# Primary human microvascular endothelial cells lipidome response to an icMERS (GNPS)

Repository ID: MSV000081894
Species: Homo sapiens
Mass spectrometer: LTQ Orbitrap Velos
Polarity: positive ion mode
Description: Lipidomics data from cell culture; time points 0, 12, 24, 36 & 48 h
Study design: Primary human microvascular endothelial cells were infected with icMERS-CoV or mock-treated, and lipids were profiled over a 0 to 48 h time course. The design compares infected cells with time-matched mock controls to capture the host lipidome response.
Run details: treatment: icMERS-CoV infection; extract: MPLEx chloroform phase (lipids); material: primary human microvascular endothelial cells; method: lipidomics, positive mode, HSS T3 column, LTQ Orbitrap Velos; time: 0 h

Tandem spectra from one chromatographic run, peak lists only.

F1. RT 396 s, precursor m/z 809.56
398.271 27
416.234 16
434.247 85
601.449 17
623.709 16
624.581 84
625.714 17
704.418 15
712.679 30
723.631 40
745.469 21
749.588 18
751.604 42
774.323 19
775.573 16
779.484 41
780.326 18
791.663 100
792.548 64
793.548 25
800.423 26
801.206 22

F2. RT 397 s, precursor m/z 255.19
113.133 4
191.199 6
195.156 23
209.176 11
219.154 13
227.143 5
237.190 100
238.149 10

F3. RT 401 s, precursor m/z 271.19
113.064 14
125.165 8
149.186 5
171.208 8
183.202 8
197.244 10
211.196 7
213.125 7
215.167 6
217.187 5
225.220 20
229.266 9
235.189 26
243.218 10
253.211 100
254.192 20

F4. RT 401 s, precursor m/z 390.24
306.180 100

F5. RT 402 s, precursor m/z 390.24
223.102 5
306.223 100
307.184 18
362.250 5
372.309 10

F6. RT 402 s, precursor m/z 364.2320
140.143 11
280.165 7
292.201 5
308.196 5
346.248 100

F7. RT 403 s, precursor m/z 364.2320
280.180 5
319.201 6
346.286 100
347.238 9

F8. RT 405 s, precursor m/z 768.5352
292.035 6
375.313 5
376.339 26
377.267 18
392.341 74
393.357 100
467.547 9
649.200 9
694.548 5
750.665 17
751.643 34

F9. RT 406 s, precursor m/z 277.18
137.073 5
149.064 10
155.102 16
165.065 5
193.107 6
203.122 7
217.151 7
219.145 6
221.103 100
231.112 6
235.192 5
249.203 9
259.214 74

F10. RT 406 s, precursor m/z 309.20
109.127 7
115.114 8
123.104 9
193.223 8
195.164 11
207.146 7
208.147 9
221.138 65
225.242 7
231.193 5
235.251 8
239.209 6
249.182 13
251.190 19
253.153 100
263.182 16
273.179 16
277.183 55
281.302 6
291.184 97
292.256 5

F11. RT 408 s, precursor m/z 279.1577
149.023 100
279.156 6

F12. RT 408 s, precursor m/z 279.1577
149.033 16
205.043 100
261.218 15

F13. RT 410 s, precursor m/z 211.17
97.135 12
109.125 26
111.148 6
123.113 19
127.075 16
137.105 12
141.080 16
147.108 10
151.177 10
153.119 7
155.160 12
165.181 100
169.199 5
175.117 14
193.143 82

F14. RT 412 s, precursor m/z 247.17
125.121 10
135.075 8
149.073 14
173.165 10
175.106 4
177.142 20
187.127 7
189.169 18
191.146 63
201.145 26
203.167 10
205.186 11
219.179 46
229.195 100

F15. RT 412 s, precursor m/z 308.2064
206.170 5
207.080 100
224.160 52
225.107 11
272.215 7
273.208 4
290.270 46
291.174 38

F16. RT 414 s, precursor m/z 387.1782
97.025 4
105.057 100
119.016 8
126.985 16
145.031 5
233.087 5
245.046 4
263.074 14
265.078 9
281.103 43
331.131 35
369.208 7

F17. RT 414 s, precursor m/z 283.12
119.049 100
137.059 5
219.174 5
237.185 6
247.169 11
265.124 6
265.179 11

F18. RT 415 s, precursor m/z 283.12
111.067 4
119.070 15
147.083 4
237.186 11
239.198 7
247.189 5
265.139 100

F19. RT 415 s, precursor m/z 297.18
102.141 11
140.109 7
196.094 100
233.213 5
251.182 6
253.216 19
261.213 6
279.235 52
280.221 8

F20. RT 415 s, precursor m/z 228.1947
93.069 11
95.085 100
97.064 8
97.101 27
107.085 7
109.101 90
111.080 10
119.085 16
123.080 7
123.116 16
133.101 26
135.116 7
137.096 13
147.116 14
149.132 10
151.148 18
165.163 7
175.148 93
193.158 36
210.185 87
211.169 16
228.194 42

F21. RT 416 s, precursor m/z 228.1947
175.177 38
193.191 94
210.241 19
211.185 100

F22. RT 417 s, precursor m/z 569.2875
135.024 50
173.172 9
191.066 5
265.084 30
283.080 9
285.119 88
325.164 100
327.215 49
457.217 10
475.371 5
511.335 5
551.349 19
552.244 6

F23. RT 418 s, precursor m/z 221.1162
99.044 4
137.059 4
149.059 13
151.111 1
165.054 24
175.111 2
179.106 12
193.085 4
193.122 9
203.106 6
221.117 100

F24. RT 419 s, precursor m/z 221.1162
99.104 20
149.031 18
161.179 5
163.082 10
165.059 100
175.094 6
179.104 12
193.120 14
203.108 58

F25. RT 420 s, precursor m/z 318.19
83.106 13
95.049 9
97.122 17
99.077 14
111.112 17
113.052 52
115.037 10
123.042 18
125.067 12
127.125 14
140.987 6
153.173 6
157.102 7
167.061 8
169.138 6
171.158 12
226.273 6
241.202 9
283.306 9
290.333 6
300.286 36
301.168 100

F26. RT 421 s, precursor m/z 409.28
123.106 7
277.241 7
292.237 58
293.261 100
308.295 7
309.285 15
332.274 9
333.259 32
335.296 19
336.253 7
337.219 8
349.262 14
351.291 11
361.292 20
362.265 14
363.311 12
364.252 7
373.355 10
390.223 10
391.291 94
392.337 50
394.308 9

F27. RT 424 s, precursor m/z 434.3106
105.070 18
106.074 6
165.188 7
238.955 6
296.910 5
306.031 7
316.979 5
331.733 6
376.258 100
412.294 8
434.313 39

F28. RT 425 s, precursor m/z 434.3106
165.073 4
227.176 4
332.315 7
343.030 5
360.197 5
371.167 8
376.306 100
381.214 5
387.248 5
388.233 13
389.140 56
399.232 8
416.252 31
417.347 25
425.853 5

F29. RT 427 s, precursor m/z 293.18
123.141 10
147.194 4
209.165 44
210.072 15
219.264 5
233.242 11
235.128 11
237.119 9
239.163 10
247.256 6
251.239 5
257.255 22
265.255 5
275.203 100
276.213 6

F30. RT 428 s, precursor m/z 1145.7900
357.158 13
519.285 11
583.651 13
643.920 29
655.535 12
667.511 14
701.515 24
703.274 18
709.430 15
757.726 13
769.411 12
824.104 13
872.618 13
892.485 20
982.112 15
1014.146 14
1020.792 23
1048.374 22
1058.904 18
1107.642 14
1116.037 15
1128.806 100

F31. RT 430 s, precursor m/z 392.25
308.196 100
374.242 49
392.253 48

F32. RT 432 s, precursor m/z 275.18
137.100 4
149.070 16
153.086 29
169.132 6
187.148 6
189.160 4
191.175 8
201.220 7
203.211 5
205.145 6
215.199 13
217.139 13
219.121 100
229.216 22
231.160 6
233.246 12
239.243 7
247.182 14
257.182 75
258.200 5

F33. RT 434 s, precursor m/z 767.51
374.284 10
376.271 10
391.372 10
392.230 100
648.406 4
749.527 8
750.581 11

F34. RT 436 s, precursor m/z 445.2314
185.239 16
197.098 20
239.274 23
255.201 13
311.277 20
313.387 16
347.330 11
351.362 16
369.439 45
371.152 23
373.390 12
375.259 11
377.365 25
382.334 10
385.309 15
387.348 23
400.312 14
413.361 29
427.372 91
428.260 26
429.214 100
436.931 11

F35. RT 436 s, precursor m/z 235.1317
95.049 9
113.059 100
123.080 7
135.080 14
147.080 5
149.059 28
151.075 12
161.096 11
165.091 15
167.070 91
175.111 11
177.127 5
179.070 23
179.106 12
189.090 7
189.127 28
193.122 5
217.122 68
217.159 9
235.133 81

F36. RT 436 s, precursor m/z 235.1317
113.077 59
135.115 10
151.097 9
165.124 11
167.081 100
175.155 6
179.093 14
189.129 10
207.216 4
217.182 68

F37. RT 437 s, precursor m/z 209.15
109.098 7
121.156 4
123.111 8
125.139 9
126.071 12
135.034 12
137.138 5
139.083 11
149.056 27
151.106 14
153.097 48
163.171 17
165.166 11
167.058 28
173.173 7
181.204 14
191.115 100

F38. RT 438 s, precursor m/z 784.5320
199.213 22
208.044 26
392.409 10
393.459 11
408.412 19
409.317 100
577.746 14
599.671 40
647.606 8
686.704 15
697.611 23
701.682 11
723.455 8
724.586 15
746.650 12
749.719 9
754.429 36
755.096 46
766.626 39
767.573 57
775.873 9
776.484 10

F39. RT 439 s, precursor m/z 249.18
127.074 41
135.079 9
149.071 15
161.125 10
173.216 5
175.115 14
176.131 8
179.183 11
189.152 8
191.211 9
193.145 12
203.176 13
207.233 6
221.123 6
231.167 100
249.184 5

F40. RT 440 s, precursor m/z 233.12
111.124 7
123.150 5
135.100 33
149.105 34
163.136 32
173.214 5
175.149 12
177.175 24
187.221 14
189.170 11
191.171 15
215.179 100

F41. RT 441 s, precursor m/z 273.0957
203.127 13
213.019 100
255.100 12

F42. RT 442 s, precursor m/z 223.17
123.166 9
139.125 8
149.101 9
153.078 6
163.148 8
165.164 21
167.144 13
177.105 20
181.079 8
191.177 9
195.153 7
205.151 100
207.181 4

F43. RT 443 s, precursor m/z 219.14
109.144 4
121.124 4
135.103 21
145.160 25
147.146 8
149.166 21
159.142 11
161.092 14
163.116 32
173.123 17
175.208 17
177.171 26
191.113 44
192.099 14
201.105 100

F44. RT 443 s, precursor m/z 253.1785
107.085 11
109.101 15
121.101 9
123.080 9
125.096 17
135.080 19
137.096 12
149.059 50
149.132 22
159.116 15
164.083 66
175.147 21
177.127 28
189.163 10
191.106 14
193.158 30
195.137 10
217.158 73
219.137 17
221.117 14
235.169 49
253.178 100

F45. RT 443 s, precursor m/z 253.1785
111.111 5
123.117 8
149.060 5
175.056 5
177.114 5
193.141 5
195.134 12
197.062 8
207.223 6
217.157 29
219.135 4
221.121 7
235.148 100

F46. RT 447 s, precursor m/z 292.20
113.138 7
123.106 6
125.100 4
131.167 8
149.113 8
170.157 6
178.963 10
180.103 5
191.232 5
204.229 5
209.179 100
210.127 33
219.120 9
221.132 14
222.123 6
228.198 5
235.171 16
236.192 37
250.159 8
273.072 6
274.248 67
275.136 63

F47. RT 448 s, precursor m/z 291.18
123.106 6
149.036 14
151.178 5
163.147 4
169.139 14
179.038 20
189.178 4
209.108 9
217.161 4
221.101 26
231.102 8
233.146 10
235.073 100
245.153 10
249.271 7
255.138 7
273.175 74
274.149 10

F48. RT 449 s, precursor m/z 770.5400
228.129 13
333.339 13
376.400 12
393.343 11
394.451 30
395.419 55
409.363 16
551.369 16
570.443 14
629.864 23
712.617 19
717.472 20
718.390 22
735.021 32
735.749 28
738.229 16
740.945 100
741.937 20
748.808 16
752.648 49
753.536 72
762.252 95

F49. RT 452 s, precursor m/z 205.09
95.069 7
133.066 5
135.132 26
137.123 8
145.176 9
147.108 4
149.064 100
159.121 4
163.126 23
177.172 35
187.210 47

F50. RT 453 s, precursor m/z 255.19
113.061 7
154.133 5
191.211 7
195.157 11
209.253 5
219.166 10
237.197 100

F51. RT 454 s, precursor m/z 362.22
99.094 16
101.141 7
111.133 5
113.086 10
121.112 3
123.154 8
157.056 5
191.201 4
215.183 4
247.056 5
248.203 6
278.198 3
279.223 4
292.254 6
302.295 3
306.241 10
316.039 4
326.308 4
327.302 4
344.361 39
345.193 51
362.220 100

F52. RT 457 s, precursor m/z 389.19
105.064 100
106.074 55
107.081 13
119.083 6
120.074 5
127.015 13
128.040 10
129.050 4
235.212 4
247.071 5
263.200 5
264.092 7
265.098 19
266.177 7
267.222 8
281.102 9
282.103 20
283.064 43
332.307 5
333.140 10
371.227 48
372.287 9

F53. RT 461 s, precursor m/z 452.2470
97.109 39
99.068 60
101.120 14
111.056 34
113.116 72
141.138 17
156.966 25
378.431 16
381.396 18
382.331 19
387.379 15
392.418 20
394.439 25
406.287 16
407.325 18
417.464 25
418.319 25
420.656 12
433.662 14
434.303 89
435.327 100
437.411 12

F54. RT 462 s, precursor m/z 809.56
208.132 14
376.251 21
407.172 12
433.259 18
434.309 100
659.575 12
679.614 11
712.797 26
723.691 24
745.478 13
749.337 36
751.665 31
773.509 13
774.570 39
775.591 16
779.258 47
780.196 51
791.602 61
792.622 80
793.582 22
800.907 40
809.571 42

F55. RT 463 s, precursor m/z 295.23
123.149 10
137.117 7
149.134 27
157.175 5
159.128 5
177.180 5
179.166 6
211.117 5
221.169 16
222.161 32
237.223 8
239.153 7
249.277 8
259.232 12
277.224 100
278.198 54

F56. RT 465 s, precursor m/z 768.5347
293.318 16
334.927 6
376.170 32
378.401 7
382.392 9
392.383 25
393.297 74
394.308 61
437.421 6
468.467 10
517.237 12
579.363 7
595.434 10
659.196 9
686.069 15
709.600 7
734.568 11
737.592 6
749.670 6
750.958 9
752.527 100
753.722 7

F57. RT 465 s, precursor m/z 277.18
109.101 2
149.059 8
155.106 3
165.054 7
221.117 55
259.169 3
277.179 100

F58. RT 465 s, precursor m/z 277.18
137.085 5
149.084 10
155.109 15
165.089 8
193.115 5
203.259 4
217.172 4
219.180 7
221.144 100
231.262 5
249.248 10
259.199 69

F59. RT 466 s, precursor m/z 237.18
119.049 5
137.059 6
149.059 6
151.111 5
177.127 4
177.163 8
179.142 8
181.049 15
193.085 21
209.080 100
219.101 5
219.138 7
219.174 20
237.184 84

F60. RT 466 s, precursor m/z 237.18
109.113 7
121.050 13
149.168 6
163.205 5
177.219 13
181.187 5
191.170 7
193.149 11
209.106 16
219.192 100

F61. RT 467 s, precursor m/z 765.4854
376.364 7
389.317 11
390.252 100
577.267 5
580.587 44
663.561 7
707.299 11
729.526 6
730.556 7
735.493 5
736.124 12
747.566 33
748.514 16
756.486 17
757.144 7

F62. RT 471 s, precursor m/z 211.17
69.063 4
83.085 11
95.110 9
97.104 11
109.087 23
123.105 21
127.092 16
137.175 13
141.066 21
147.128 5
155.116 12
165.149 100
175.159 6
193.130 50

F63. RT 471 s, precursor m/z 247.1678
125.096 4
135.080 6
147.080 2
149.059 16
149.096 5
159.080 2
161.096 3
163.075 3
163.111 8
173.096 5
175.111 4
177.091 19
187.111 3
189.127 6
191.106 27
201.127 17
203.143 4
205.122 2
219.137 6
229.122 5
229.158 16
247.168 100
